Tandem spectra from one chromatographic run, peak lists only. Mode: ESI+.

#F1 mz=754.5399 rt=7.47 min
```
133.0849: 10
173.1514: 8
214.1529: 6
283.2614: 100
284.2655: 17
298.7369: 6
311.2952: 19
737.5050: 36
738.5069: 22
739.5113: 8
751.5749: 6
752.0660: 9
752.5803: 6
754.5299: 95
```

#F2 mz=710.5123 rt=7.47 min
```
283.2619: 100
284.2639: 19
311.2913: 17
339.1973: 5
349.1910: 5
381.0357: 6
415.3279: 5
434.8432: 6
543.3941: 6
693.4817: 44
694.4807: 18
695.4808: 7
708.4008: 5
710.5034: 57
```

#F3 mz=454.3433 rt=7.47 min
```
133.0854: 6
239.2371: 7
283.2619: 100
284.2641: 12
285.2700: 6
413.1838: 7
435.3675: 8
445.8204: 20
446.3255: 14
447.3151: 7
448.3009: 24
448.7977: 7
449.3086: 6
452.3900: 7
```

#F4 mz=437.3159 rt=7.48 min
```
133.0854: 22
177.1095: 13
221.1321: 13
239.1486: 12
239.2342: 16
254.1430: 8
283.2622: 100
284.2625: 43
419.2560: 8
426.7862: 16
434.2685: 31
434.7927: 8
435.2822: 12
435.3628: 16
```

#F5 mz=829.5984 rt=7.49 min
```
133.0850: 5
173.1516: 3
177.1104: 6
221.1355: 3
283.2617: 100
284.2632: 23
285.2660: 2
327.2907: 3
353.2113: 3
415.3395: 7
459.3720: 3
827.5525: 2
828.0757: 2
829.5889: 20
```

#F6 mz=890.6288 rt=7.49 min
```
133.0824: 3
149.0238: 3
283.2620: 87
284.2645: 18
286.2776: 3
807.5425: 3
873.6193: 8
874.6097: 7
875.6018: 3
876.5597: 3
886.6082: 4
887.6157: 7
888.5832: 3
890.6400: 100
```

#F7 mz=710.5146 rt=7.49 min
```
113.0590: 9
129.0560: 9
133.0854: 14
218.1046: 10
283.2622: 100
285.2694: 12
305.1565: 12
311.2953: 31
365.1349: 19
388.2652: 11
665.9030: 10
693.4792: 43
694.4770: 23
700.9543: 12
```

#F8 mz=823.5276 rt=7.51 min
```
115.1101: 8
117.0903: 6
159.1332: 4
189.0415: 7
231.1908: 6
233.1754: 6
235.0611: 5
283.2595: 7
311.2883: 6
364.2954: 5
437.3219: 4
621.3663: 4
779.0153: 4
823.5164: 100
```

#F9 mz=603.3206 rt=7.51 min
```
133.0915: 8
142.9342: 14
155.0664: 8
239.1511: 8
241.1476: 8
283.2630: 14
287.1454: 8
311.2904: 19
325.8815: 9
361.0544: 9
382.2282: 8
483.3640: 10
523.4275: 12
603.3155: 100
```

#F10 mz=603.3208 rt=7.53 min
```
142.9358: 9
146.0966: 5
193.0369: 8
199.0972: 5
221.1173: 5
311.2889: 8
366.1299: 5
483.3650: 13
523.3611: 7
523.4154: 9
524.4504: 5
526.4923: 6
600.3649: 6
603.3145: 100
```

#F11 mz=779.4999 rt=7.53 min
```
124.0838: 5
133.0891: 4
175.1283: 4
215.0060: 5
283.2690: 11
300.1837: 5
378.3006: 4
439.5197: 5
471.9667: 6
660.4751: 5
700.4304: 6
770.0236: 4
777.5477: 4
779.4901: 100
```

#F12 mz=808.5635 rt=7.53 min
```
117.0947: 37
135.0435: 38
144.0754: 37
255.8287: 36
283.2607: 49
285.2655: 46
311.2971: 42
545.0187: 36
552.2995: 42
787.5615: 40
804.5206: 100
804.5881: 46
805.5214: 72
806.5315: 58
```

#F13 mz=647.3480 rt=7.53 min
```
109.1070: 4
133.0828: 5
195.0625: 4
239.0849: 6
337.0947: 4
390.7367: 3
499.3523: 5
527.3923: 14
528.4012: 6
588.4031: 4
594.7127: 4
644.7306: 4
645.4065: 7
647.3418: 100
```

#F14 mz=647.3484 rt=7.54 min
```
142.9364: 3
146.0989: 3
239.0841: 5
322.1949: 3
337.0980: 4
432.2762: 3
527.3927: 19
528.3938: 7
543.3807: 3
567.3828: 5
567.4458: 4
643.4360: 3
645.4273: 3
647.3403: 100
```

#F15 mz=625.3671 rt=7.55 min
```
103.0788: 6
125.1402: 6
135.0435: 6
149.0973: 6
283.2569: 22
292.2147: 8
301.2766: 6
540.4364: 6
545.4004: 100
546.4023: 37
547.4079: 18
573.3801: 6
603.3496: 6
625.3668: 9
```

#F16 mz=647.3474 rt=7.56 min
```
133.0842: 4
142.9366: 6
195.0564: 7
239.0829: 3
283.2611: 3
287.1424: 5
303.2260: 3
523.3622: 4
527.3923: 17
528.3954: 4
543.3654: 3
567.4283: 3
643.4437: 3
647.3398: 100
```

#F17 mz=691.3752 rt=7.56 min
```
221.1356: 5
239.0879: 6
243.1202: 6
283.2659: 7
309.1872: 6
311.2942: 9
327.1458: 5
365.1352: 6
571.4186: 27
572.4243: 9
573.4263: 5
589.4164: 6
689.4879: 8
691.3660: 100
```

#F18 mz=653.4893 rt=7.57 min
```
133.0878: 9
151.1010: 5
177.1090: 8
265.1596: 7
283.2619: 100
284.2657: 23
285.2688: 6
311.2946: 17
327.2894: 6
415.3422: 6
609.4744: 6
643.4286: 5
650.3394: 7
653.4833: 10
```

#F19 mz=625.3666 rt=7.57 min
```
102.0700: 7
133.0836: 7
283.2623: 100
284.2659: 26
291.0671: 6
309.1715: 7
311.2897: 13
355.8045: 6
545.4005: 83
546.4044: 29
547.4078: 6
609.4600: 17
610.4507: 6
623.3842: 10
```

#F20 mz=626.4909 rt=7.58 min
```
133.0829: 5
177.1125: 4
221.1363: 2
283.2625: 100
284.2656: 21
285.2679: 3
311.2952: 3
415.3468: 3
545.4023: 27
546.4028: 7
609.4549: 32
610.4578: 17
611.4588: 4
626.4818: 69
```

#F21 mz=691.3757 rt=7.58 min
```
133.0813: 5
177.1135: 11
232.1305: 5
265.1031: 5
283.1100: 8
347.2494: 6
386.3028: 5
571.4153: 34
572.4233: 11
573.4182: 6
680.9830: 9
681.4778: 7
689.4954: 12
691.3665: 100
```

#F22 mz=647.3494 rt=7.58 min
```
149.0188: 7
170.1131: 6
265.0986: 8
269.7016: 6
283.1775: 9
304.9249: 7
337.1035: 16
347.2503: 9
371.2211: 9
527.3889: 11
567.4431: 15
568.4396: 11
578.3038: 7
647.3398: 100
```

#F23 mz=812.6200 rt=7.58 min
```
91.0558: 8
133.0807: 8
177.1065: 11
283.2640: 8
303.1292: 7
311.2924: 11
312.3167: 7
578.3947: 7
654.8512: 8
716.5557: 13
795.5930: 15
808.5554: 9
809.5339: 8
812.6097: 100
```

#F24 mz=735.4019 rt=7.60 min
```
117.0921: 4
142.9369: 5
173.1535: 4
311.2925: 5
365.1346: 3
615.4434: 22
616.4471: 16
617.4470: 6
634.4577: 5
635.4650: 4
636.4689: 4
719.4737: 4
731.4963: 3
735.3934: 100
```

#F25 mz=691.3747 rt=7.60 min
```
133.0837: 11
142.9386: 6
177.1117: 5
309.2763: 5
347.2584: 4
367.2531: 5
415.2493: 6
571.4153: 29
572.4150: 11
611.4807: 7
687.5387: 5
688.5505: 7
689.5016: 14
691.3677: 100
```

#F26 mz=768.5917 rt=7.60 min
```
117.0895: 15
133.0798: 21
147.1196: 14
155.0934: 17
395.2792: 18
415.3039: 16
672.5225: 100
673.5225: 28
677.4778: 19
693.4702: 14
751.5538: 39
752.5640: 27
766.4489: 14
767.0192: 14
```

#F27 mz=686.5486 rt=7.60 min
```
133.0798: 10
144.0801: 9
311.2925: 20
365.7649: 10
415.2593: 13
568.8662: 10
571.4182: 37
589.4268: 100
590.4268: 25
605.4002: 20
611.4564: 11
669.5104: 23
680.7335: 10
686.5406: 68
```

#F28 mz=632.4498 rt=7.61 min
```
131.0737: 18
195.1390: 20
231.1209: 17
257.2296: 17
284.2663: 17
311.2936: 38
331.1747: 16
359.1976: 20
375.2001: 33
447.0413: 24
488.7198: 18
511.0373: 18
619.4849: 28
632.4427: 100
```

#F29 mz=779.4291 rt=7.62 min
```
341.2651: 4
353.1753: 4
615.4719: 4
659.4727: 28
660.4754: 19
661.5684: 4
676.4761: 4
677.4805: 11
678.4864: 22
679.4841: 15
699.5211: 5
768.9971: 5
775.5490: 5
779.4203: 100
```

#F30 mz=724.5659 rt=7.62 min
```
97.0945: 7
221.1397: 13
260.9867: 7
287.1759: 8
307.1331: 7
308.2387: 7
381.3389: 8
555.2947: 10
628.5003: 24
629.4958: 13
707.5322: 23
708.5274: 13
722.4553: 8
724.5578: 100
```

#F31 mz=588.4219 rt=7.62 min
```
117.0873: 12
154.1318: 8
239.0708: 8
263.2334: 10
267.2711: 9
285.0976: 11
297.2798: 8
311.2956: 15
313.2025: 12
331.1562: 8
351.1754: 16
430.7974: 8
525.2836: 9
588.4171: 100
```

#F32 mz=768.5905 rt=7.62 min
```
133.0845: 22
135.0793: 10
175.0932: 8
253.1358: 8
555.3077: 10
556.3178: 9
647.8080: 8
671.3561: 9
672.5234: 100
673.5258: 41
674.5272: 12
677.4785: 24
751.5567: 9
752.5626: 13
```

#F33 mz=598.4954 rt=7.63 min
```
133.0854: 16
177.1111: 15
221.1358: 10
233.1708: 7
299.2908: 8
311.2938: 9
312.2906: 7
371.2255: 21
480.8015: 7
581.4612: 56
582.4638: 34
583.4600: 8
593.4283: 9
598.4874: 100
```

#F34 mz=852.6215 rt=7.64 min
```
173.1510: 2
175.1534: 2
204.1588: 1
231.1968: 4
311.2844: 1
602.5930: 2
738.5085: 3
760.5790: 4
839.6017: 3
848.6570: 7
849.6609: 7
850.0549: 2
850.5377: 2
852.6119: 100
```

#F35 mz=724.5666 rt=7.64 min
```
95.0872: 51
117.0917: 100
133.0838: 80
300.1906: 53
311.2892: 65
341.3572: 51
556.3154: 84
628.5038: 96
707.5243: 65
708.5317: 65
721.3351: 84
721.5106: 69
722.3219: 84
722.4463: 61
```

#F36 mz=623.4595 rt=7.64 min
```
133.0845: 8
169.9965: 4
228.7665: 4
283.2633: 8
411.2140: 5
460.8717: 5
545.4109: 11
614.9390: 13
615.4364: 15
617.4119: 6
620.4190: 6
621.3593: 10
621.3931: 4
623.4510: 100
```

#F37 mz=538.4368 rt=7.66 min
```
89.0559: 9
133.9575: 10
241.2277: 8
274.1867: 8
283.2619: 100
284.2678: 14
287.1458: 9
326.2726: 8
327.1989: 9
386.3006: 9
428.3665: 8
521.4047: 21
522.3977: 13
528.8671: 8
```

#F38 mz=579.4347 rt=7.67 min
```
124.0823: 5
127.1514: 5
133.0836: 22
177.1069: 6
309.2712: 6
313.3053: 5
317.7035: 8
344.2542: 4
458.7841: 4
570.9083: 19
571.4137: 15
571.9204: 12
573.3903: 10
579.4268: 100
```

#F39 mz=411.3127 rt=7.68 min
```
107.0683: 7
121.0945: 4
175.1336: 4
187.0275: 11
285.2656: 4
293.2829: 4
317.3058: 16
318.3026: 3
359.2317: 4
364.1850: 4
371.2226: 3
396.4248: 7
411.3065: 100
```

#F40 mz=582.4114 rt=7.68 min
```
117.0932: 10
133.0828: 22
177.1096: 13
283.2579: 10
570.9150: 16
571.4145: 20
572.4180: 17
573.4023: 11
573.9020: 9
574.4012: 9
579.4255: 100
579.9274: 85
580.4301: 61
582.4088: 60
```

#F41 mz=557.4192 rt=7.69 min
```
131.0693: 5
133.0853: 7
221.1332: 5
223.0632: 7
371.1008: 4
373.0953: 4
548.8998: 35
549.4043: 14
549.9024: 11
551.3759: 7
551.8795: 6
554.4512: 5
555.4645: 6
557.4135: 100
```

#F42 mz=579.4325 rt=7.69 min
```
102.0653: 8
133.0847: 7
229.1456: 6
269.7344: 6
283.2641: 12
341.7689: 6
364.7925: 6
441.2274: 17
450.2717: 7
570.9119: 17
571.4185: 19
571.9202: 10
576.4539: 6
579.4256: 100
```

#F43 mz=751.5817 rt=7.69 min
```
115.1099: 81
117.0907: 65
161.0449: 34
173.1522: 95
175.1302: 100
231.1932: 61
233.1702: 35
283.2579: 100
311.2931: 53
356.7891: 36
489.6569: 35
743.0573: 62
743.5582: 39
744.0778: 43
```

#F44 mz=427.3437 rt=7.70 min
```
115.0505: 4
120.0772: 4
133.0823: 4
243.1771: 4
261.1894: 4
274.1638: 5
289.2318: 5
298.2682: 5
367.3259: 5
380.9037: 5
383.3260: 4
408.3661: 3
411.3633: 5
427.3394: 100
```

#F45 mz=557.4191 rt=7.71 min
```
117.0906: 6
133.0822: 16
177.1120: 6
241.1999: 6
283.2594: 5
428.2629: 5
548.8997: 29
549.4049: 35
549.9003: 11
551.3667: 6
552.3800: 5
554.4152: 7
555.4086: 6
557.4124: 100
```

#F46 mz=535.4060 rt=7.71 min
```
133.0847: 13
177.1156: 9
298.1662: 6
357.3350: 5
377.2124: 6
406.2420: 8
526.8864: 55
527.3849: 28
527.8902: 10
528.4082: 6
529.3649: 15
529.8705: 6
533.3680: 5
535.3991: 100
```

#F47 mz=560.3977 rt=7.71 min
```
133.0875: 27
156.0979: 13
333.1909: 24
385.8161: 16
439.2570: 22
548.8970: 67
549.3978: 42
549.8962: 34
551.3754: 31
551.8489: 21
557.4098: 76
557.9138: 100
558.4158: 48
560.3943: 91
```

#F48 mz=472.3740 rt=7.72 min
```
131.9721: 76
175.1493: 56
227.1845: 65
239.0648: 65
260.1556: 56
277.1443: 56
294.2609: 74
329.2456: 100
372.2576: 59
441.3550: 65
452.3876: 65
457.5230: 59
470.3659: 59
470.5121: 71
```

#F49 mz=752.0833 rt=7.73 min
```
115.1115: 8
117.0901: 12
173.1539: 7
231.1954: 8
233.1763: 13
291.2174: 6
298.7317: 9
311.2935: 13
383.3052: 8
429.2832: 6
743.0591: 9
749.3279: 6
749.4228: 8
752.0745: 100
```

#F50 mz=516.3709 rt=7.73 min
```
133.0846: 21
177.1107: 19
221.1357: 11
222.1394: 8
393.2478: 8
504.8742: 52
505.3732: 42
505.8762: 38
507.3481: 34
507.8514: 30
513.3872: 100
513.8881: 77
514.3900: 46
516.3661: 81
```

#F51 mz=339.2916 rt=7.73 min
```
127.1095: 9
141.1149: 10
163.0777: 10
307.2169: 11
337.1024: 100
```

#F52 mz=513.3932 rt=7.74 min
```
133.0854: 10
157.1189: 5
221.1341: 6
384.2387: 8
392.7450: 6
393.2496: 8
504.8725: 98
505.3755: 61
505.8774: 12
506.3802: 9
507.3499: 36
507.8522: 25
511.3850: 6
513.3856: 100
```

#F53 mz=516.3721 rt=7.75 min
```
133.0857: 14
177.1078: 25
245.1359: 12
313.2688: 12
392.7401: 13
393.2431: 12
504.8711: 100
505.3758: 73
505.8757: 32
507.3515: 61
507.8496: 30
513.3841: 93
513.8875: 79
514.3812: 45
```

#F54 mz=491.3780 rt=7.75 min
```
102.0686: 11
133.0845: 12
313.3104: 7
357.3360: 8
474.3462: 7
482.8575: 100
483.3598: 53
483.8596: 31
484.3618: 8
485.3346: 41
485.8390: 23
486.3391: 15
489.3548: 6
491.3731: 58
```

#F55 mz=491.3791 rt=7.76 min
```
133.0848: 14
177.1086: 5
221.1370: 7
362.2225: 6
370.7339: 11
373.2062: 9
474.8404: 6
482.8603: 100
483.3599: 64
483.8605: 24
484.3578: 5
485.3362: 33
485.8381: 21
486.3393: 6
```

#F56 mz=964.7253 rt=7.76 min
```
117.0895: 62
127.1498: 68
133.0840: 70
134.0918: 73
313.3154: 84
339.2885: 70
381.6837: 68
523.3626: 97
678.1475: 68
896.0607: 65
922.0225: 73
928.2986: 65
947.6878: 81
948.6896: 100
```

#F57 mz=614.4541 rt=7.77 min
```
133.0831: 19
177.1097: 15
295.7120: 8
311.2877: 12
421.8364: 8
523.3307: 8
605.3289: 8
605.4154: 9
605.9371: 23
606.4445: 27
612.4698: 23
612.4902: 21
612.9193: 8
614.4482: 100
```

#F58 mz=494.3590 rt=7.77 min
```
133.0835: 16
210.1102: 14
370.7323: 14
373.2089: 19
373.7131: 17
482.8583: 100
483.3607: 88
483.8610: 32
485.3371: 78
485.8387: 35
486.3384: 14
491.3696: 59
491.8730: 37
492.3744: 26
```

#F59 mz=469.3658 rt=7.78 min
```
133.0850: 12
340.2102: 7
348.7134: 12
351.2031: 8
437.2354: 8
452.3311: 8
459.2812: 7
460.8468: 100
461.3477: 56
461.8511: 35
463.3248: 59
463.8239: 51
464.3243: 8
469.3590: 67
```

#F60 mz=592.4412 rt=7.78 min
```
95.0879: 35
123.1157: 39
133.0844: 55
458.2762: 26
515.3898: 25
570.3092: 25
575.4579: 53
583.9192: 100
584.4183: 55
584.9237: 59
585.4280: 38
586.3979: 31
586.9041: 40
590.4206: 24
```

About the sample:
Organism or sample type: Homo sapiens
Instrument: maXis
Sample: material: skin swab
Study: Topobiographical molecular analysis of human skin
